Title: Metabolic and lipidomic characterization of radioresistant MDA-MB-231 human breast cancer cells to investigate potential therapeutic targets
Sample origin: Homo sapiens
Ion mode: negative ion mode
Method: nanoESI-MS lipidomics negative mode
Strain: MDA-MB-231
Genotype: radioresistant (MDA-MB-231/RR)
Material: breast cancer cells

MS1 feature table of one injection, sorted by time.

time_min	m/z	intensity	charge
1.60	805.0	3.0e3	-
1.60	595.0	6.2e3	-
1.60	613.8	5.3e3	-
1.60	579.1	5.1e3	-
1.60	888.7	4.6e3	-
1.60	1038.7	3.6e3	-
1.60	639.7	4.3e3	-
1.60	642.2	3.7e3	-
1.60	863.8	3.6e3	-
1.60	511.3	3.5e3	-
1.60	552.4	3.5e3	-
1.60	591.3	3.4e3	-
1.60	830.4	3.3e3	-
1.60	790.7	3.3e3	-
1.60	608.0	6.8e3	-
1.60	886.7	5.2e3	-
1.60	784.2	5.0e3	-
1.60	618.1	4.0e3	-
1.60	598.1	3.9e3	-
1.60	1064.4	3.8e3	-
1.60	591.4	3.4e3	-
1.60	834.8	3.3e3	-
1.60	641.7	2.9e3	-
1.61	550.0	4.9e3	-
1.61	632.6	4.6e3	-
1.61	1085.0	3.8e3	-
1.61	1030.6	3.2e3	-
1.61	624.1	3.2e3	-
1.61	569.0	3.0e3	-
1.61	1079.3	2.9e3	-
1.61	1044.2	2.9e3	-
1.61	832.8	2.8e3	-
1.61	904.6	2.8e3	-
1.61	538.9	4.8e3	-
1.61	790.0	4.2e3	-
1.61	1069.1	3.6e3	-
1.61	591.1	3.5e3	-
1.61	791.4	3.5e3	-
1.61	576.8	3.0e3	-
1.61	762.1	3.0e3	1
1.61	628.1	2.9e3	-
1.61	807.1	6.6e3	-
1.61	744.6	3.8e3	-
1.61	1040.8	3.1e3	-
1.61	595.8	4.6e3	-
1.61	511.0	4.3e3	-
1.61	762.3	3.9e3	1
1.61	764.7	3.2e3	-
1.61	1087.9	3.1e3	-
1.61	758.1	4.9e3	-
1.61	630.2	4.0e3	-
1.61	567.5	4.0e3	-
1.61	623.8	3.6e3	-
1.61	835.3	3.1e3	-
1.61	811.0	3.1e3	-
1.61	620.1	2.8e3	-
1.61	555.1	2.8e3	-
1.62	568.1	6.7e3	-
1.62	1066.4	4.2e3	-
1.62	552.0	4.1e3	-
1.62	598.8	3.6e3	-
1.62	844.5	3.3e3	-
1.62	1076.0	3.2e3	-
1.62	716.5	3.2e3	-
1.62	1038.8	2.9e3	-
1.62	793.4	2.9e3	-
1.62	560.7	5.3e3	-
1.62	591.1	4.6e3	-
1.62	1070.4	3.5e3	1
1.62	553.1	3.4e3	-
1.62	629.2	3.0e3	-
1.62	1059.5	2.8e3	-
1.62	790.4	5.3e3	-
1.62	534.3	5.1e3	-
1.62	576.0	5.0e3	-
1.62	1067.9	4.9e3	-
1.62	776.6	3.8e3	-
1.62	810.6	3.6e3	-
1.62	1065.1	3.4e3	-
1.62	561.6	6.2e3	-
1.62	863.6	4.9e3	-
1.62	580.5	4.6e3	-
1.62	836.4	4.3e3	1
1.62	577.2	3.5e3	-
1.62	836.4	3.4e3	1
1.62	1064.7	3.1e3	-
1.62	1043.6	3.0e3	-
1.63	582.4	5.4e3	-
1.63	556.9	5.3e3	-
1.63	550.3	5.3e3	-
1.63	639.9	4.3e3	-
1.63	810.1	4.1e3	-
1.63	622.1	2.9e3	-
1.63	654.5	2.9e3	-
1.63	759.1	5.0e3	-
1.63	805.8	4.3e3	-
1.63	750.5	3.7e3	-
1.63	804.4	3.1e3	-
1.63	623.3	3.0e3	-
1.63	624.4	2.8e3	-
1.63	615.5	6.5e3	-
1.63	580.2	6.1e3	-
1.63	579.3	4.9e3	-
1.63	1067.4	4.1e3	-
1.63	642.0	3.7e3	-
1.63	590.7	3.5e3	-
1.63	1030.7	3.0e3	-
1.63	578.2	7.0e3	-
1.63	606.7	6.4e3	-
1.63	606.1	4.1e3	-
1.63	792.4	3.6e3	-
1.63	1014.5	3.5e3	-
1.63	1043.1	3.1e3	-
1.63	1039.4	2.9e3	-
1.64	632.2	4.1e3	-
1.64	833.5	3.5e3	-
1.64	590.4	3.3e3	-
1.64	773.5	3.3e3	-
1.64	751.6	2.9e3	-
1.64	604.5	2.9e3	-
1.64	589.9	5.9e3	-
1.64	748.6	5.8e3	-
1.64	760.6	5.7e3	-
1.64	806.4	3.9e3	-
1.64	1089.8	3.0e3	-
1.64	819.4	4.7e3	-
1.64	511.1	4.6e3	-
1.64	773.7	3.0e3	-
1.64	646.0	2.8e3	-
1.64	607.4	4.8e3	-
1.64	580.4	4.7e3	-
1.64	581.2	3.7e3	-
1.64	549.0	2.9e3	-
1.64	510.1	2.8e3	-
1.64	559.5	5.2e3	-
1.64	722.5	4.3e3	-
1.64	510.8	3.6e3	-
1.64	640.3	3.5e3	-
1.64	604.7	3.0e3	-
1.64	1072.3	3.0e3	-
1.64	847.5	2.9e3	-
1.65	596.3	7.1e3	-
1.65	834.2	3.7e3	-
1.65	816.4	3.4e3	-
1.65	595.2	6.0e3	-
1.65	805.2	4.9e3	-
1.65	567.7	4.2e3	-
1.65	510.4	2.9e3	-
1.65	1057.4	2.8e3	-
1.65	560.0	4.8e3	-
1.65	836.2	3.4e3	-
1.65	808.7	6.8e3	-
1.65	590.1	6.2e3	-
1.65	630.2	4.9e3	-
1.65	831.1	3.4e3	-
1.65	775.6	3.3e3	-
1.65	1041.9	3.1e3	-
1.65	781.5	2.9e3	-
1.65	883.6	2.9e3	-
1.65	790.6	4.7e3	-
1.65	618.0	3.9e3	-
1.65	762.4	3.6e3	-
1.65	540.2	3.3e3	-
1.65	888.7	2.9e3	-
1.66	595.4	6.5e3	-
1.66	609.2	6.4e3	-
1.66	593.2	4.5e3	-
1.66	598.4	3.8e3	-
1.66	626.1	3.6e3	-
1.66	784.6	3.5e3	-
1.66	533.0	3.3e3	-
1.66	655.4	2.8e3	-
1.66	614.1	5.5e3	-
1.66	632.4	4.6e3	-
1.66	834.4	4.6e3	-
1.66	599.8	4.4e3	-
1.66	550.8	4.1e3	-
1.66	750.6	3.9e3	-
1.66	556.2	3.1e3	-
1.66	1085.8	3.0e3	-
1.66	886.2	2.8e3	-
1.66	607.8	5.0e3	-
1.66	613.6	4.7e3	-
1.66	805.1	3.7e3	-
1.66	1061.2	3.0e3	-
1.66	599.1	3.0e3	-
1.66	580.9	4.9e3	-
1.66	1065.5	4.6e3	-
1.66	615.2	4.6e3	-
1.66	632.7	3.8e3	-
1.66	1089.4	3.4e3	-
1.66	792.5	3.1e3	-
1.66	512.2	3.0e3	-
1.67	808.9	5.8e3	-
1.67	1065.5	4.5e3	-
1.67	749.5	4.4e3	-
1.67	557.6	3.6e3	-
1.67	1062.6	3.5e3	1
1.67	1060.9	3.1e3	-
1.67	1059.6	2.8e3	-
1.67	784.7	6.2e3	-
1.67	550.1	6.2e3	-
1.67	560.6	5.7e3	-
1.67	597.5	5.7e3	-
1.67	791.4	3.7e3	-
1.67	745.7	3.1e3	-
1.67	718.6	6.4e3	-
1.67	567.3	4.7e3	-
1.67	557.2	4.1e3	-
1.67	716.6	4.1e3	-
1.67	861.6	3.8e3	-
1.67	1061.0	3.6e3	-
1.67	1090.4	3.0e3	-
1.67	1054.4	2.9e3	-
1.67	761.4	6.8e3	-
1.67	568.3	6.4e3	-
1.67	593.4	5.3e3	-
1.67	575.7	4.2e3	-
1.67	1039.5	3.4e3	-
1.67	747.5	7.2e3	-
1.67	806.6	5.4e3	-
1.67	1069.7	3.7e3	1
1.67	624.1	3.4e3	-
1.67	577.4	3.4e3	-
1.67	638.0	3.2e3	-
1.67	764.5	3.2e3	-
1.67	509.4	3.1e3	-
1.67	883.6	2.9e3	-
1.68	589.2	4.2e3	-
1.68	634.5	3.1e3	-
1.68	863.7	4.8e3	-
1.68	549.2	3.0e3	-
1.68	623.9	2.8e3	-
1.68	628.2	2.8e3	1
1.68	790.0	5.6e3	-
1.68	577.0	4.4e3	-
1.68	614.5	4.3e3	-
1.68	766.5	3.2e3	-
1.68	558.9	6.8e3	-
1.68	758.4	4.1e3	-
1.68	834.2	3.9e3	-
1.68	634.6	3.3e3	-
1.68	762.6	2.9e3	-
1.68	1068.3	2.9e3	-
1.68	1066.9	4.5e3	-
1.68	591.8	3.9e3	-
1.68	1088.4	3.4e3	-
1.68	1071.6	2.9e3	-
1.69	612.2	6.7e3	-
1.69	620.1	3.4e3	-
1.69	540.3	3.4e3	-
1.69	595.7	3.0e3	-
1.69	617.6	2.9e3	-
1.69	1059.8	2.8e3	-
1.69	592.1	6.3e3	-
1.69	538.6	4.6e3	-
1.69	805.4	4.1e3	-
1.69	551.3	4.0e3	-
1.69	1061.8	3.6e3	-
1.69	1031.6	3.2e3	-
1.69	864.5	3.0e3	-
1.69	1037.8	2.9e3	-
1.69	790.3	6.1e3	-
1.69	595.0	6.1e3	-
1.69	567.1	5.7e3	-
1.69	600.0	5.1e3	-
1.69	631.2	4.1e3	-
1.69	630.7	3.6e3	-
1.69	1069.2	3.6e3	-
1.69	569.1	3.4e3	-
1.69	1054.9	2.9e3	-
1.69	620.3	2.9e3	-
1.69	600.2	4.1e3	-
1.69	766.5	3.9e3	1
1.69	832.0	3.6e3	-
1.69	721.6	3.5e3	-
1.69	744.6	3.0e3	-
1.69	556.1	3.0e3	-
1.69	820.4	2.9e3	-
1.70	1041.7	3.9e3	1
1.70	1064.5	3.7e3	-
1.70	775.6	3.6e3	-
1.70	604.7	3.2e3	-
1.70	810.9	3.0e3	-
1.70	1013.6	2.9e3	-
1.70	610.0	7.1e3	-
1.70	578.0	7.1e3	-
1.70	607.0	7.0e3	-
1.70	806.8	4.7e3	-
1.70	607.6	4.4e3	-
1.70	640.3	3.5e3	-
1.70	834.7	3.4e3	-
1.70	622.9	3.1e3	-
1.70	592.8	3.0e3	-
1.70	718.6	7.2e3	-
1.70	561.1	6.4e3	-
1.70	863.5	4.1e3	-
1.70	833.0	3.7e3	-
1.70	840.4	2.9e3	-
1.70	614.1	5.8e3	-
1.70	749.6	3.7e3	-
1.70	776.6	3.3e3	-
1.70	838.5	2.9e3	-
1.70	639.9	5.7e3	-
1.70	606.2	5.5e3	-
1.70	597.2	5.3e3	-
1.70	508.8	4.1e3	-
1.70	834.0	3.5e3	-
1.70	721.7	3.2e3	-
1.70	1039.5	3.1e3	-
1.70	555.0	3.0e3	-
1.71	580.3	5.4e3	1
1.71	617.2	4.3e3	-
1.71	540.1	3.7e3	-
1.71	1036.7	3.4e3	-
1.71	844.6	2.9e3	-
1.71	583.5	6.5e3	-
1.71	556.8	4.8e3	-
1.71	1067.8	3.9e3	-
1.71	581.4	3.9e3	-
1.71	831.4	3.6e3	-
1.71	626.2	3.6e3	-
1.71	533.3	3.0e3	-
1.71	636.2	3.0e3	-
1.71	1086.6	3.0e3	1
1.71	624.5	2.9e3	-
1.71	1065.7	5.2e3	-
1.71	819.5	4.7e3	-
1.71	784.4	4.1e3	-
1.71	757.7	4.0e3	-
1.71	579.8	3.2e3	-
1.71	549.2	3.1e3	-
1.71	791.4	3.8e3	1
1.71	614.9	3.5e3	-
1.71	655.9	2.9e3	-
1.71	568.1	6.5e3	-
1.71	595.8	4.8e3	-
1.71	569.1	4.1e3	1
1.71	722.5	3.4e3	-
1.71	1028.3	3.3e3	1
1.71	816.3	3.1e3	-
1.71	783.3	3.0e3	-
1.71	1053.6	2.9e3	-
1.72	805.7	4.8e3	-
1.72	831.5	3.7e3	-
1.72	589.1	3.6e3	-
1.72	745.6	3.4e3	-
1.72	510.6	3.4e3	-
1.72	816.4	3.1e3	-
1.72	844.4	3.1e3	-
1.72	508.4	2.9e3	-
1.72	606.8	6.4e3	-
1.72	1060.2	3.5e3	1
1.72	873.7	3.0e3	1
1.72	744.7	2.8e3	-
1.72	887.6	6.0e3	1
1.72	576.1	5.2e3	-
1.72	806.5	4.7e3	-
1.72	790.7	4.3e3	-
1.72	581.5	3.8e3	-
1.72	837.5	2.8e3	-
1.72	634.9	2.8e3	-
1.72	617.9	3.5e3	-
1.72	1063.3	3.5e3	-
1.72	773.5	2.9e3	-
1.72	552.1	5.0e3	1
1.72	719.6	4.5e3	-
1.72	632.1	4.4e3	-
1.72	596.8	3.5e3	-
1.72	532.9	3.0e3	-
1.73	807.2	6.6e3	-
1.73	616.4	6.2e3	-
1.73	538.9	5.8e3	-
1.73	789.3	5.5e3	-
1.73	577.5	4.0e3	-
1.73	641.1	3.5e3	-
1.73	1048.4	3.0e3	-
1.73	1061.3	2.9e3	-
1.73	758.0	5.0e3	-
1.73	810.3	4.2e3	-
1.73	833.6	4.2e3	-
1.73	886.2	3.7e3	-
1.73	722.6	3.3e3	-
1.73	1059.1	3.0e3	-
1.73	1012.5	3.0e3	1
1.73	593.6	5.4e3	-
1.73	1041.5	3.8e3	-
1.73	1038.6	3.7e3	-
1.73	1070.5	3.6e3	-
1.73	654.6	2.9e3	-
1.73	625.5	2.9e3	-
1.73	608.5	7.0e3	-
1.73	775.5	4.0e3	-
1.73	747.2	3.9e3	-
1.73	1064.9	3.8e3	-
1.73	744.6	3.3e3	-
1.73	579.5	2.9e3	-
1.74	592.2	6.5e3	-
1.74	633.0	4.3e3	-
1.74	605.0	3.8e3	-
